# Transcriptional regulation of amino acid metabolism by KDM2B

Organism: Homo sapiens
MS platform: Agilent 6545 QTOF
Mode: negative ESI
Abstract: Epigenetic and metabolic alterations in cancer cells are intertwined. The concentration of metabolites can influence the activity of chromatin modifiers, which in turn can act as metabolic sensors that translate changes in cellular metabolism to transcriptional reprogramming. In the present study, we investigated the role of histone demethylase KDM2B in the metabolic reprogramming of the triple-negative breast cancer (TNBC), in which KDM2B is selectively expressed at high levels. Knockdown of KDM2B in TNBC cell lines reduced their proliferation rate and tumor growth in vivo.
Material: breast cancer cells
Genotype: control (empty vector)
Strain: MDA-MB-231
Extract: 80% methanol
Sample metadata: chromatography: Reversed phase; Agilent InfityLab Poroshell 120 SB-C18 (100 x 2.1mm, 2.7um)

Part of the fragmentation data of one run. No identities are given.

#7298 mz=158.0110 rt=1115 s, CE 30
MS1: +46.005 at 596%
Ion m/z | Relative
----- | -----
130.0166 | 100.0
131.0122 | 99.8
158.0108 | 22.7
129.0197 | 10.5
114.9872 | 6.2
102.9878 | 4.7
92.9947 | 3.3
87.0051 | 3.2

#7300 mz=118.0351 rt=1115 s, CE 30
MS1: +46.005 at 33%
Ion m/z | Relative
----- | -----
71.6367 | 100.0
73.0283 | 44.6
65.1301 | 43.3
66.5020 | 41.0
107.8929 | 40.8

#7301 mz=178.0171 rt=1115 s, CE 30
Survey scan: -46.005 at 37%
Ion m/z | Relative
----- | -----
132.0121 | 100.0
133.0076 | 76.6
92.9947 | 46.3
113.0009 | 25.8
131.0134 | 22.0
150.9527 | 17.2
102.9998 | 16.8
102.0036 | 13.4
75.0241 | 10.3
178.0177 | 8.0
134.8733 | 6.7
145.0284 | 6.1
134.0275 | 5.2
147.0065 | 5.1
89.0033 | 5.0
141.8672 | 4.6
87.0051 | 4.5
158.0466 | 4.4

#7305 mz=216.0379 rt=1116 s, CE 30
Ion m/z | Relative
----- | -----
216.0385 | 100.0
171.0304 | 54.8
143.0349 | 17.9
86.0085 | 11.4
199.0224 | 6.7
87.0048 | 5.8
170.0332 | 4.6
133.0090 | 2.7
130.0152 | 2.6
85.0117 | 2.6
152.9959 | 2.4
198.0274 | 2.3
176.9971 | 2.3
197.0032 | 2.2
142.0389 | 2.0

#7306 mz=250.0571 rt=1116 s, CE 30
Ion m/z | Relative
----- | -----
203.0145 | 100.0
175.0191 | 95.9
232.0467 | 45.5
218.0302 | 32.1
233.0425 | 31.2
219.0265 | 28.3
221.0266 | 14.3
157.0096 | 12.1
105.0158 | 10.7
102.9997 | 10.4
231.0515 | 10.0
174.0243 | 9.6
210.9992 | 8.4
228.9901 | 8.2
176.0273 | 8.2
204.0228 | 7.2
87.0051 | 6.8
217.0329 | 6.5

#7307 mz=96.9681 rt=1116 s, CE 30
Ion m/z | Relative
----- | -----
78.9574 | 100.0
79.9556 | 3.7

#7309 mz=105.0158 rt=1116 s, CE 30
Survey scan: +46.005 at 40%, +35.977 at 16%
Ion m/z | Relative
----- | -----
70.7479 | 100.0
97.7162 | 57.1
100.0875 | 52.6
65.8459 | 48.8
50.7585 | 45.8
74.6299 | 45.0
56.2881 | 42.9

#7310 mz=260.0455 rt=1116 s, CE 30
Ion m/z | Relative
----- | -----
130.0166 | 100.0
129.0198 | 61.8
217.0357 | 30.2
131.0122 | 27.1
243.0304 | 14.1
216.0382 | 10.7
218.0307 | 9.7
260.0464 | 8.6
242.0344 | 7.7
128.0234 | 4.8

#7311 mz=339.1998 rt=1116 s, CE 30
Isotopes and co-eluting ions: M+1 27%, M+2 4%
Ion m/z | Relative
----- | -----
339.2026 | 100.0
298.9917 | 3.0
278.9886 | 2.3
254.9864 | 1.4
214.9942 | 1.0
72.0718 | 0.7

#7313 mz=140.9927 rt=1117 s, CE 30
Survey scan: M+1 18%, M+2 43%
Ion m/z | Relative
----- | -----
59.9800 | 100.0
75.9710 | 94.5
109.0437 | 91.3
102.0681 | 89.4

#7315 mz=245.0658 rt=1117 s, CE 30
Ion m/z | Relative
----- | -----
245.0665 | 100.0
180.9877 | 56.5
204.9883 | 38.7
218.0303 | 20.2
224.9974 | 18.3
217.0335 | 17.0
200.0249 | 14.8
172.0296 | 6.9
100.0248 | 6.8
101.0209 | 6.7
87.0051 | 5.6
86.0092 | 5.4
216.0385 | 5.1
115.0202 | 4.6
199.0250 | 3.8
201.9545 | 3.6
142.9245 | 3.4
181.9917 | 2.7

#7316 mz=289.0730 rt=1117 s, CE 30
Ion m/z | Relative
----- | -----
144.0314 | 100.0
145.0284 | 64.8
130.0154 | 62.5
131.0123 | 34.9
143.0349 | 26.7
246.0630 | 25.9
245.0665 | 18.1
129.0198 | 16.7
248.9966 | 11.1
228.9911 | 10.8
158.0463 | 9.8
243.0307 | 9.6
70.9006 | 6.3
244.0292 | 5.7
159.0445 | 5.3
157.0506 | 4.9
204.9881 | 4.9
271.0643 | 4.1

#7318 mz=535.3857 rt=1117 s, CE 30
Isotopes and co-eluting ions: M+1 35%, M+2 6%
Ion m/z | Relative
----- | -----
489.3799 | 100.0
403.2123 | 30.7
347.9977 | 30.2
141.1488 | 28.6
117.1074 | 28.1

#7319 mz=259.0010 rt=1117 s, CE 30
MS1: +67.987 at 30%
Ion m/z | Relative
----- | -----
129.0197 | 100.0
130.0166 | 73.7
216.0382 | 28.6
174.9974 | 27.4
128.0235 | 22.5
242.0343 | 16.9
217.0356 | 16.5
154.9915 | 15.4
131.0121 | 10.3
241.0378 | 6.7
146.9373 | 6.5
195.0043 | 6.1
231.0482 | 5.9
215.0420 | 4.9
232.0474 | 3.7
96.9584 | 3.3
102.9472 | 3.1

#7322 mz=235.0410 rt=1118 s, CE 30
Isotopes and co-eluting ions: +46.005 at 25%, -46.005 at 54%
Ion m/z | Relative
----- | -----
102.9998 | 100.0
189.0362 | 93.8
218.0313 | 78.6
217.0331 | 58.2
188.0393 | 44.1
89.0034 | 37.2
235.0436 | 27.1
174.0221 | 21.9
159.0065 | 20.8
214.9944 | 17.4
102.0037 | 16.2
145.0284 | 15.3
131.0123 | 13.4
194.9862 | 12.5
104.0196 | 12.4
150.9999 | 11.3
105.0158 | 9.9
173.0269 | 8.0

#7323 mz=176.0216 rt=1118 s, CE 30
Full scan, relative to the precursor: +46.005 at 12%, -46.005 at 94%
Ion m/z | Relative
----- | -----
146.9609 | 100.0
92.9946 | 13.6
118.9647 | 13.1
113.0007 | 10.9
160.9756 | 10.6
176.0206 | 9.0
130.0163 | 8.1
130.9957 | 6.1
147.9632 | 6.0
154.9915 | 3.2

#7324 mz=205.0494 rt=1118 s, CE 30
Ion m/z | Relative
----- | -----
159.0083 | 100.0
158.0108 | 27.8
131.0122 | 23.8
130.0166 | 9.1

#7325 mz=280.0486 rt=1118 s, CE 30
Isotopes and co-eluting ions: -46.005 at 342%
Ion m/z | Relative
----- | -----
131.0123 | 100.0
218.0309 | 74.5
130.0166 | 60.8
149.0237 | 60.4
219.0263 | 45.0
148.0262 | 42.9
233.0430 | 18.9
217.0329 | 15.7
262.0386 | 12.3
129.0198 | 11.5
102.9997 | 10.5
133.0163 | 8.3
176.9971 | 8.0
261.0396 | 7.7
238.9923 | 7.3
247.0583 | 6.9
147.0065 | 6.8
276.1376 | 6.8

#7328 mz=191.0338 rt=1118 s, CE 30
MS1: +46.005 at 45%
Ion m/z | Relative
----- | -----
102.9472 | 100.0
58.9932 | 34.1
146.9373 | 31.7
130.0167 | 19.3
170.9855 | 13.4
105.0158 | 8.1
142.9908 | 7.1
111.0075 | 6.7
87.9240 | 6.6
103.9190 | 5.9
129.0198 | 5.9
145.0119 | 5.5
127.0168 | 4.3
131.0123 | 4.0
57.9968 | 3.2
146.0275 | 3.2
174.0243 | 3.1

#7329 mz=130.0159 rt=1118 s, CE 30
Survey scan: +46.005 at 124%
Ion m/z | Relative
----- | -----
70.8174 | 100.0
130.0152 | 51.3
119.5986 | 31.5
120.6702 | 30.6
53.6978 | 29.2
57.7333 | 28.0
81.5601 | 27.4

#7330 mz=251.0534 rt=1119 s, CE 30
Ion m/z | Relative
----- | -----
233.0425 | 100.0
219.0267 | 68.8
232.0470 | 51.4
218.0316 | 36.3
238.9229 | 35.4
175.0193 | 30.2
189.0363 | 23.3
210.9992 | 22.2
231.0049 | 21.4
105.0158 | 19.9
147.0049 | 17.0
190.9915 | 13.1
79.9556 | 11.6
205.0187 | 11.1
208.0080 | 10.8
119.0312 | 10.0
177.0239 | 9.9
182.9855 | 9.8

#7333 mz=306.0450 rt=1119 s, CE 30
Ion m/z | Relative
----- | -----
175.0192 | 100.0
174.0242 | 98.2
288.0335 | 70.0
131.0121 | 26.6
287.0388 | 25.6
289.0327 | 25.2
130.0164 | 18.5
262.0382 | 18.0
173.0267 | 16.5
244.0286 | 15.6
263.0346 | 11.4
145.0285 | 9.4
266.9872 | 7.5
245.0230 | 6.5
261.0396 | 6.2
218.0310 | 5.3
159.0445 | 3.7
306.0481 | 3.4

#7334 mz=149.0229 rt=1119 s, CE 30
Ion m/z | Relative
----- | -----
71.2233 | 100.0
124.0003 | 48.7
114.1650 | 42.3
54.2544 | 36.6

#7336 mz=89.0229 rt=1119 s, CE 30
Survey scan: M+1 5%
Ion m/z | Relative
----- | -----
89.0231 | 100.0
72.0155 | 21.8
58.9386 | 12.8
72.9390 | 10.8

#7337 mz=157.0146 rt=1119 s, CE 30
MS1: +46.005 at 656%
Ion m/z | Relative
----- | -----
130.0165 | 100.0
129.0197 | 39.9
157.0151 | 7.1

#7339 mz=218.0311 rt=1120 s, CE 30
Ion m/z | Relative
----- | -----
218.0310 | 100.0
173.0225 | 32.7
172.0275 | 30.2
145.0283 | 10.3
144.0315 | 10.0
87.0050 | 6.5
171.0302 | 3.1
86.0083 | 2.5
200.0194 | 2.4
143.0348 | 1.2

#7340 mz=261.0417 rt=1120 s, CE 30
Ion m/z | Relative
----- | -----
130.0166 | 100.0
131.0123 | 61.1
218.0308 | 25.0
129.0198 | 24.7
217.0356 | 16.8
243.0305 | 9.3
244.0289 | 9.3
261.0432 | 8.0
216.0358 | 3.9
219.0259 | 3.4

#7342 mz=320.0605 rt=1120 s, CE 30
Ion m/z | Relative
----- | -----
175.0194 | 100.0
302.0506 | 92.9
174.0223 | 80.2
188.0394 | 54.7
189.0367 | 50.9
288.0340 | 39.5
131.0126 | 33.0
301.0510 | 29.6
130.0153 | 28.2
276.0549 | 25.0
303.0487 | 23.8
245.0230 | 15.3
173.0269 | 15.2
258.0414 | 14.3
214.9942 | 14.0
145.0284 | 13.8
287.0395 | 13.7
236.9968 | 12.4

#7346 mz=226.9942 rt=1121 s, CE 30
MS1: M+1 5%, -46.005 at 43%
Ion m/z | Relative
----- | -----
162.9976 | 100.0
142.9909 | 86.4
186.9994 | 14.3
207.0072 | 10.8
226.9950 | 9.3
166.9917 | 8.4
99.9243 | 8.0
71.8824 | 7.1
92.9947 | 6.1
158.9779 | 5.5
130.9824 | 4.7
107.8674 | 4.3
118.9081 | 4.3
220.8926 | 4.2
196.9009 | 4.1
180.9206 | 3.8

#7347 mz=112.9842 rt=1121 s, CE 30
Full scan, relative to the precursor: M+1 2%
Ion m/z | Relative
----- | -----
68.9943 | 100.0
